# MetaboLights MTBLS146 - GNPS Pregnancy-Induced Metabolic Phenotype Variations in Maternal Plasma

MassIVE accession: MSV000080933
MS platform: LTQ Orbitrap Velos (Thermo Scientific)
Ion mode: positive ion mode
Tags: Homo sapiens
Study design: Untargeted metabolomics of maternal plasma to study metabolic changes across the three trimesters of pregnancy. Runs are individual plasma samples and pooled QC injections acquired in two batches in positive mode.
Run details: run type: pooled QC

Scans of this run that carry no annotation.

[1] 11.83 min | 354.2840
• (337.3540; 22)
• (175.1310; 84)
• (103.1172; 100)

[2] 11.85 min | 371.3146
• (311.0325; 7)
• (259.2359; 100)
• (241.1874; 36)
• (147.0578; 37)
• (129.0710; 51)
• (111.0753; 15)

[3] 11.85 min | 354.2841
• (337.3038; 23)
• (175.0786; 85)
• (103.0985; 100)

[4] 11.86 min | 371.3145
• (311.0591; 5)
• (268.3226; 6)
• (259.2346; 100)
• (241.1779; 35)
• (147.0642; 37)
• (129.1044; 51)
• (111.0947; 14)

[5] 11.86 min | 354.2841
• (337.3117; 23)
• (175.1301; 87)
• (103.1095; 100)

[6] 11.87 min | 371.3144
• (311.0188; 6)
• (268.3304; 7)
• (259.2249; 100)
• (241.1654; 37)
• (147.0530; 39)
• (129.0621; 52)
• (111.0982; 15)

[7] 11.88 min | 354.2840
• (337.3447; 24)
• (175.1360; 88)
• (103.1305; 100)

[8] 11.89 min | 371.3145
• (311.0412; 6)
• (268.3147; 5)
• (259.2139; 100)
• (241.1459; 38)
• (147.0731; 38)
• (129.0853; 51)
• (111.0885; 15)

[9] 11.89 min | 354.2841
• (337.3316; 24)
• (175.0742; 87)
• (103.0826; 100)

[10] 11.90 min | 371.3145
• (355.1441; 4)
• (311.0093; 6)
• (259.1985; 100)
• (241.1684; 36)
• (147.0581; 38)
• (129.0544; 52)
• (111.0998; 16)

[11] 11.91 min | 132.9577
• (105.1057; 14)
• (101.0352; 100)
• (90.0474; 4)
• (89.0068; 89)
• (87.0746; 9)

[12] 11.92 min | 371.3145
• (355.1019; 5)
• (311.1168; 6)
• (259.2359; 100)
• (241.1927; 34)
• (147.0939; 37)
• (129.1032; 49)
• (111.1043; 13)

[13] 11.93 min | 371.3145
• (355.1161; 5)
• (311.0126; 5)
• (259.2322; 100)
• (241.1821; 36)
• (147.0482; 38)
• (129.0714; 50)
• (111.0521; 14)

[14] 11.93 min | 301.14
• (283.3216; 29)
• (273.2633; 6)
• (272.2811; 9)
• (271.2349; 18)
• (270.2657; 6)
• (269.1134; 14)
• (258.3177; 10)
• (257.1985; 12)
• (256.2339; 8)
• (255.2097; 16)
• (245.1749; 100)
• (217.2313; 5)
• (189.1956; 5)
• (171.0374; 11)

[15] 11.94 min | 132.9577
• (105.0163; 13)
• (101.0204; 100)
• (88.9257; 100)
• (88.1132; 5)
• (87.0518; 7)

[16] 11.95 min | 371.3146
• (355.1743; 5)
• (311.0228; 6)
• (259.2206; 100)
• (241.1611; 38)
• (147.0620; 39)
• (129.0756; 52)
• (111.0865; 15)

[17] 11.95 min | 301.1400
• (283.2990; 24)
• (273.2843; 6)
• (272.2286; 7)
• (271.1892; 22)
• (269.2510; 9)
• (265.3264; 5)
• (259.2977; 5)
• (258.2683; 6)
• (257.2265; 15)
• (255.2181; 17)
• (245.1286; 100)
• (243.2577; 7)
• (241.2573; 8)
• (171.0370; 15)

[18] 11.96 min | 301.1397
• (283.3339; 20)
• (273.2740; 7)
• (271.2287; 16)
• (269.1437; 6)
• (257.2320; 8)
• (256.3237; 10)
• (255.2370; 16)
• (245.1436; 100)
• (241.2837; 8)
• (240.2213; 5)
• (229.2490; 6)
• (227.1886; 7)
• (203.2390; 4)
• (170.9935; 11)

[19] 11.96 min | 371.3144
• (355.1265; 6)
• (311.0381; 7)
• (259.2102; 100)
• (241.1767; 36)
• (147.0555; 37)
• (129.0547; 50)
• (111.0939; 14)

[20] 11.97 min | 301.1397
• (283.3032; 22)
• (273.3105; 10)
• (271.1997; 11)
• (269.3307; 9)
• (257.2671; 20)
• (256.3135; 10)
• (255.2744; 13)
• (245.1247; 100)
• (244.3076; 7)
• (243.2579; 6)
• (242.2275; 5)
• (217.2303; 5)
• (203.0392; 6)
• (171.0532; 13)

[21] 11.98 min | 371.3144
• (355.0977; 6)
• (311.0516; 6)
• (259.2409; 100)
• (241.1906; 38)
• (147.0690; 39)
• (129.0633; 49)
• (111.0904; 14)

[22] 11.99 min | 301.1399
• (283.2766; 30)
• (282.3313; 5)
• (273.2953; 8)
• (269.3347; 12)
• (257.2556; 15)
• (256.2908; 8)
• (255.2673; 14)
• (245.0856; 100)
• (241.2406; 9)
• (214.9047; 5)
• (171.0873; 6)

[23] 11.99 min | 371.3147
• (355.0994; 8)
• (339.1387; 5)
• (311.0496; 9)
• (259.2007; 100)
• (241.1535; 37)
• (147.0602; 38)
• (129.0492; 49)
• (111.0815; 13)

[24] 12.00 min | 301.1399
• (283.2844; 35)
• (282.3096; 8)
• (272.1932; 6)
• (270.0948; 7)
• (269.0393; 20)
• (258.1621; 7)
• (257.2486; 20)
• (256.1788; 23)
• (255.0884; 19)
• (245.1415; 100)
• (244.2903; 10)
• (241.1612; 8)
• (185.1100; 7)
• (171.0710; 12)

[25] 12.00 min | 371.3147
• (355.1698; 8)
• (339.1787; 4)
• (311.0576; 9)
• (259.2308; 100)
• (241.2000; 37)
• (147.0611; 39)
• (129.0878; 51)
• (111.0889; 15)

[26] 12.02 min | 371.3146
• (355.1637; 8)
• (339.1797; 5)
• (311.0576; 10)
• (259.2234; 100)
• (241.1830; 38)
• (147.0807; 39)
• (129.0603; 52)
• (111.0713; 14)

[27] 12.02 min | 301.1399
• (283.2703; 53)
• (273.3009; 21)
• (272.2744; 15)
• (271.1775; 9)
• (270.2304; 11)
• (269.3293; 21)
• (259.3102; 8)
• (257.2236; 36)
• (255.2292; 38)
• (247.1823; 9)
• (245.1710; 100)
• (243.2447; 11)
• (241.2250; 9)
• (171.0866; 13)

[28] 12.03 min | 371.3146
• (355.1702; 8)
• (339.2153; 4)
• (311.0911; 11)
• (259.2194; 100)
• (241.1906; 36)
• (147.0789; 37)
• (129.0878; 51)
• (111.1073; 13)

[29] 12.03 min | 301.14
• (285.2770; 10)
• (283.2703; 54)
• (273.2928; 12)
• (271.2815; 10)
• (269.2806; 21)
• (258.2241; 19)
• (257.2034; 38)
• (256.2806; 35)
• (255.1951; 37)
• (245.1006; 100)
• (244.2715; 12)
• (241.1530; 15)
• (189.1089; 10)
• (171.1169; 15)

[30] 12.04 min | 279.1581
• (261.2451; 12)
• (243.2800; 5)
• (223.1751; 5)
• (205.0796; 100)
• (149.0618; 27)

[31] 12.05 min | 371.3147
• (355.1555; 9)
• (339.2114; 5)
• (311.0778; 13)
• (259.2348; 100)
• (241.2262; 35)
• (147.0723; 39)
• (129.0593; 49)
• (111.1075; 15)

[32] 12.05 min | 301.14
• (283.2583; 63)
• (282.2845; 12)
• (273.3052; 21)
• (270.1832; 12)
• (269.2315; 21)
• (259.1965; 12)
• (258.1661; 19)
• (257.2611; 43)
• (256.2517; 30)
• (255.2894; 43)
• (245.1285; 100)
• (244.2705; 16)
• (241.2260; 20)
• (227.2517; 12)

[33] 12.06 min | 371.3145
• (355.1584; 12)
• (339.2141; 7)
• (311.0647; 16)
• (259.2525; 100)
• (241.1828; 35)
• (147.0786; 37)
• (129.0700; 52)
• (111.0914; 14)

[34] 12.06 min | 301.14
• (283.2965; 85)
• (273.2477; 51)
• (270.2599; 15)
• (269.0993; 34)
• (259.3009; 21)
• (258.3123; 31)
• (257.1889; 72)
• (256.2536; 48)
• (255.2078; 48)
• (245.1283; 100)
• (244.1944; 17)
• (229.2459; 17)
• (217.1732; 25)
• (189.1482; 14)

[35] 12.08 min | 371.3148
• (355.0783; 13)
• (339.1392; 8)
• (311.0620; 18)
• (259.2235; 100)
• (241.1763; 35)
• (147.0547; 37)
• (129.0380; 50)
• (111.0832; 14)

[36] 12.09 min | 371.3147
• (355.1553; 17)
• (339.1813; 9)
• (311.0823; 23)
• (259.2424; 100)
• (241.1850; 36)
• (147.0628; 38)
• (129.0762; 50)
• (111.0899; 12)

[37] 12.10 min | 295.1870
• (277.2903; 92)
• (267.2009; 10)
• (265.0991; 16)
• (264.2034; 13)
• (263.2588; 80)
• (254.2195; 11)
• (251.0588; 16)
• (249.2046; 12)
• (245.2099; 15)
• (238.1882; 9)
• (232.8887; 100)
• (223.0286; 15)
• (207.0197; 9)
• (183.0630; 68)

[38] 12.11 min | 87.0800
• (69.0966; 15)
• (55.0106; 100)

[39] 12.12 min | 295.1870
• (280.2618; 10)
• (277.2509; 85)
• (267.2871; 11)
• (266.2846; 9)
• (265.0989; 25)
• (264.1910; 16)
• (263.2949; 63)
• (259.3001; 8)
• (252.2672; 9)
• (251.0475; 11)
• (232.8941; 100)
• (223.0744; 12)
• (207.1044; 9)
• (183.0245; 82)

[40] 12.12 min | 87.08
• (69.0956; 10)
• (57.0633; 12)
• (55.0286; 100)

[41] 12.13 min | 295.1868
• (277.3142; 69)
• (267.2639; 7)
• (265.1218; 17)
• (264.2185; 19)
• (263.1839; 54)
• (254.3139; 8)
• (251.1289; 15)
• (250.2259; 8)
• (249.2640; 8)
• (238.1927; 8)
• (234.0020; 6)
• (232.8835; 94)
• (223.0130; 8)
• (183.0510; 100)

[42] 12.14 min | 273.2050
• (241.1595; 19)
• (161.0385; 100)
• (143.0485; 79)
• (129.0783; 5)

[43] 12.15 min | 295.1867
• (277.3083; 37)
• (267.3002; 7)
• (265.1284; 6)
• (264.2955; 8)
• (263.3268; 27)
• (254.2789; 7)
• (249.2708; 5)
• (237.1228; 6)
• (232.9392; 29)
• (183.0681; 100)
• (171.2128; 4)

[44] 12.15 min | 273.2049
• (241.2269; 14)
• (161.0955; 100)
• (143.1190; 76)
• (129.0713; 7)

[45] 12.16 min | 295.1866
• (280.2321; 4)
• (265.2417; 10)
• (263.2042; 12)
• (249.1149; 7)
• (232.8624; 22)
• (183.0519; 100)
• (171.1791; 5)

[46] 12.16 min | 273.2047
• (241.2261; 17)
• (161.0839; 100)
• (143.0602; 74)
• (129.1197; 7)

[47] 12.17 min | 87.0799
• (69.1506; 13)
• (57.0412; 12)
• (55.0082; 100)

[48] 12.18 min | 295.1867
• (277.3187; 22)
• (266.2818; 4)
• (265.1815; 6)
• (264.2167; 5)
• (263.2856; 11)
• (251.1646; 8)
• (250.2307; 4)
• (232.9420; 21)
• (223.0962; 4)
• (183.0579; 100)

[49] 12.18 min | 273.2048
• (241.1417; 17)
• (161.0413; 100)
• (143.0359; 71)
• (129.0020; 6)

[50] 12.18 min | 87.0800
• (69.0754; 11)
• (57.0807; 12)
• (55.0275; 100)

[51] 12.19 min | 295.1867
• (280.2700; 4)
• (279.1581; 5)
• (277.2457; 26)
• (264.1639; 6)
• (263.2954; 20)
• (251.1688; 4)
• (250.2963; 9)
• (238.2672; 5)
• (233.9687; 4)
• (232.9514; 32)
• (207.0853; 4)
• (183.0320; 100)

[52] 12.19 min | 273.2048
• (241.1552; 18)
• (161.0921; 100)
• (143.0932; 77)
• (129.0804; 6)

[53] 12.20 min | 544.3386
• (527.0992; 65)
• (526.4083; 100)
• (485.3190; 6)
• (484.3367; 5)

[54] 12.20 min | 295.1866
• (280.1544; 7)
• (277.2441; 27)
• (267.2689; 10)
• (265.2209; 10)
• (264.2471; 11)
• (263.2952; 17)
• (252.1704; 4)
• (251.1091; 7)
• (238.2268; 4)
• (234.0314; 5)
• (232.8734; 54)
• (223.0291; 5)
• (183.0607; 100)
• (165.2013; 4)

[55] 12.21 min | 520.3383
• (503.0161; 78)
• (502.3732; 100)

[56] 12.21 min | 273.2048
• (241.1307; 16)
• (161.0259; 100)
• (143.0536; 74)
• (129.0240; 7)

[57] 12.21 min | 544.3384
• (527.0687; 58)
• (526.4228; 100)
• (485.3492; 8)
• (484.3747; 9)

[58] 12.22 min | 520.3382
• (503.0911; 67)
• (502.4318; 100)

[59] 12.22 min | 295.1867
• (280.2900; 7)
• (277.3154; 39)
• (266.2062; 6)
• (265.3033; 22)
• (264.3308; 8)
• (262.7444; 6)
• (252.1299; 7)
• (251.0637; 10)
• (250.2448; 7)
• (249.2868; 6)
• (238.0634; 8)
• (232.9179; 77)
• (183.0936; 100)
• (171.1426; 5)

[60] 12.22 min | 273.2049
• (241.1744; 21)
• (229.2500; 5)
• (228.2410; 5)
• (161.0404; 100)
• (143.0719; 79)
• (129.0646; 6)

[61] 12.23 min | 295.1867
• (280.1648; 9)
• (279.2879; 8)
• (277.3483; 37)
• (267.2044; 8)
• (265.1638; 38)
• (264.2259; 25)
• (263.2771; 29)
• (253.3014; 7)
• (252.2247; 7)
• (251.0193; 9)
• (238.2407; 9)
• (232.9318; 81)
• (207.1157; 9)
• (183.0501; 100)

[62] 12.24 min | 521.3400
• (503.4537; 88)
• (502.5800; 100)

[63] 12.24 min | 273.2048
• (241.1951; 17)
• (230.1690; 5)
• (229.1777; 5)
• (228.1807; 6)
• (215.2141; 5)
• (161.0928; 100)
• (143.0820; 82)
• (129.0376; 7)

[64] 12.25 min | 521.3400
• (503.5020; 100)
• (185.1943; 5)

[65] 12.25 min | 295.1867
• (280.2773; 11)
• (279.3203; 9)
• (267.2844; 9)
• (265.1241; 38)
• (264.2138; 36)
• (263.3043; 38)
• (252.2081; 13)
• (251.0811; 21)
• (250.2486; 11)
• (238.2034; 17)
• (237.2710; 8)
• (233.9250; 11)
• (232.9277; 100)
• (183.0938; 83)

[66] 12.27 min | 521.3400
• (503.5844; 53)
• (502.6729; 100)

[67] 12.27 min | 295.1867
• (277.2931; 14)
• (267.2375; 4)
• (265.1560; 15)
• (264.2318; 12)
• (263.2322; 15)
• (252.2368; 5)
• (251.1296; 10)
• (250.2336; 5)
• (238.2955; 4)
• (233.8593; 6)
• (232.8733; 100)
• (183.0309; 27)

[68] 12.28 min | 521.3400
• (503.3763; 100)
• (502.4848; 95)
• (461.3971; 4)

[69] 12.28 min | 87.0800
• (69.0393; 10)
• (57.0615; 14)
• (55.0501; 100)

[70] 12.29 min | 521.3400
• (503.5287; 56)
• (502.6559; 100)

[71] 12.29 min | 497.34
• (479.3133; 72)
• (478.3509; 100)
• (185.0585; 15)

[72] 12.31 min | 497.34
• (479.3329; 28)
• (478.5259; 82)
• (185.0557; 6)
• (184.2653; 100)

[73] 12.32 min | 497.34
• (479.3704; 85)
• (478.4146; 100)
• (185.0858; 19)

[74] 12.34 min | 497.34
• (478.6927; 100)
• (185.1839; 5)

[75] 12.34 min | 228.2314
• (211.0510; 6)
• (199.0938; 6)
• (186.1885; 7)
• (172.1140; 6)
• (158.1829; 9)
• (144.1056; 12)
• (130.1235; 18)
• (116.1204; 32)
• (102.0969; 66)
• (100.1345; 6)
• (88.1013; 100)
• (83.1069; 6)
• (74.0978; 12)
• (71.0652; 8)

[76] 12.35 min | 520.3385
• (502.5704; 100)
• (461.3555; 6)
• (460.3608; 17)
• (184.1170; 29)

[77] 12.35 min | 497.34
• (480.3275; 5)
• (479.5593; 100)

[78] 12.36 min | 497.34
• (479.5281; 60)
• (478.6866; 100)

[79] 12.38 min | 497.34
• (479.3550; 99)
• (185.0820; 9)
• (184.1077; 100)

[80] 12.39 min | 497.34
• (479.3877; 29)
• (478.5829; 100)
• (184.1079; 24)

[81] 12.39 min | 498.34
• (480.3466; 76)
• (479.4114; 100)
• (478.4305; 4)
• (186.0501; 6)
• (185.0581; 15)
• (184.0650; 36)

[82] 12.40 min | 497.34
• (479.3419; 72)
• (478.4219; 100)
• (185.0393; 5)
• (184.0566; 49)

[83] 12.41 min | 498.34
• (480.3835; 90)
• (479.4223; 100)
• (478.3837; 4)
• (186.0544; 6)
• (185.0597; 13)
• (184.0432; 40)

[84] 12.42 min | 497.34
• (479.4002; 91)
• (185.0908; 8)
• (184.1023; 100)

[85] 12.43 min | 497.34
• (479.3367; 70)
• (478.4012; 100)
• (185.0847; 5)
• (184.0869; 47)

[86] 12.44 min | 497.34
• (479.3499; 80)
• (478.3960; 100)
• (185.0623; 6)
• (184.0617; 51)

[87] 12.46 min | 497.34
• (479.3142; 81)
• (478.3598; 100)
• (185.0635; 6)
• (184.0637; 49)

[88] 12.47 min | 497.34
• (479.3851; 100)
• (185.0794; 8)
• (184.0962; 91)

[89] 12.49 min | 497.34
• (479.4266; 45)
• (478.5082; 100)
• (184.1384; 33)

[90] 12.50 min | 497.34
• (479.3557; 80)
• (478.3807; 100)
• (185.0482; 6)
• (184.0490; 48)

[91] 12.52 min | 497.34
• (479.3365; 59)
• (478.3995; 100)
• (185.0597; 5)
• (184.0878; 46)
